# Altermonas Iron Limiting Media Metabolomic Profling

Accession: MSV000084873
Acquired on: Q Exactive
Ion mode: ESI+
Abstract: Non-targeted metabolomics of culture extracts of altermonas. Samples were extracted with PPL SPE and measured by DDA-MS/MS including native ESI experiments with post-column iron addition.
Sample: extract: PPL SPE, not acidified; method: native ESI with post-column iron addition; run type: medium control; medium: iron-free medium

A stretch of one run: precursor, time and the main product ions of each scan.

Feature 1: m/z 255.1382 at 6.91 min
m/z	I(rel)
81.0704	0.02
83.0861	0.02
84.0812	0.01
86.0971	0.14
87.1003	0.05
95.0861	0.02
97.1016	0.01
109.1018	0.02
140.1437	0.03
141.1471	0.07
152.1074	0.02
158.1181	0.02
168.1389	0.03
169.1419	0.07
185.1651	0.03
186.1688	0.09
213.1237	0.02
213.1600	0.12
214.1270	0.06
214.1635	0.60
219.2112	0.02
240.1149	0.02
255.1381	1.00

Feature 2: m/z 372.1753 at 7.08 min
m/z	I(rel)
76.8961	0.04
89.9642	0.04
91.0577	0.04
91.9755	0.03
115.8402	0.03
160.9649	0.03
286.0124	0.04
307.0311	0.05
308.0332	0.21
331.2617	0.05
341.0955	0.03
354.2092	0.12
356.0704	0.06
372.1756	1.00

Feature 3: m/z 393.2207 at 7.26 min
m/z	I(rel)
189.0865	0.02
213.9572	0.02
267.0792	0.09
283.0725	0.03
285.0893	0.13
305.1212	0.03
307.1360	0.16
308.1052	0.02
309.1513	0.28
311.0688	0.18
311.1671	0.22
325.1472	0.04
327.1621	0.14
329.0795	0.20
329.1777	1.00
347.1883	0.32
350.1776	0.03
352.0985	0.05
352.1934	0.15
370.2053	0.05

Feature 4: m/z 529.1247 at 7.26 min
m/z	I(rel)
305.1162	0.02
307.1350	0.20
309.1512	0.33
311.1667	0.21
325.1449	0.04
327.1606	0.18
329.1776	0.90
347.1883	0.32
350.1749	0.02
352.1940	0.10
370.2049	0.03
447.0680	0.11
465.0796	1.00
483.0898	0.10
488.0957	0.14
506.1037	0.02

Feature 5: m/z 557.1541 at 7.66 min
m/z	I(rel)
333.1493	0.03
335.1666	0.21
337.1824	0.34
339.1977	0.23
353.1774	0.05
355.1920	0.18
357.2088	0.94
375.2195	0.26
378.2082	0.03
380.2249	0.10
398.2349	0.03
475.0986	0.10
493.1105	1.00
511.1203	0.09
516.1265	0.15

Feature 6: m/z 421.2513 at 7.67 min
m/z	I(rel)
81.0708	0.02
95.0864	0.02
113.9643	0.02
141.9588	0.02
195.9464	0.02
213.9565	0.11
226.9401	0.03
269.9827	0.03
333.1516	0.03
335.1672	0.21
337.1830	0.26
339.0351	0.02
339.1980	0.22
353.1761	0.06
355.1934	0.16
357.2090	1.00
375.2197	0.31
378.2083	0.03
380.2246	0.14
398.2357	0.03

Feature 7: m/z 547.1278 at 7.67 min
m/z	I(rel)
149.9405	0.02
335.1655	0.12
337.1822	0.21
339.1979	0.21
353.1787	0.03
355.1898	0.13
357.2090	1.00
375.2196	0.29
380.2246	0.11
398.2390	0.03
483.0821	0.26
501.0923	0.02
506.0977	0.04

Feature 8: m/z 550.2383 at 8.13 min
m/z	I(rel)
85.1019	0.08
149.0235	0.11
235.0549	0.04
238.9189	0.05
253.0658	0.06
256.9301	1.00
274.9406	0.32
279.9462	0.06
297.9565	0.06
383.0712	0.23
401.0824	0.06
424.0974	0.04
509.2130	0.06

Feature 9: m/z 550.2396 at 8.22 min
m/z	I(rel)
85.1018	0.06
149.0234	0.12
235.0549	0.04
238.9189	0.05
253.0653	0.07
256.9300	1.00
274.9406	0.29
279.9460	0.06
297.9568	0.05
383.0711	0.21
401.0814	0.07
424.0975	0.04
509.2124	0.10

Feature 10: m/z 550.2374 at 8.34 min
m/z	I(rel)
85.1018	0.05
149.0235	0.15
235.0548	0.05
238.9189	0.05
253.0659	0.06
256.9300	1.00
274.9405	0.31
279.9458	0.06
297.9563	0.04
383.0709	0.18
401.0826	0.06
424.0974	0.03
509.2117	0.11
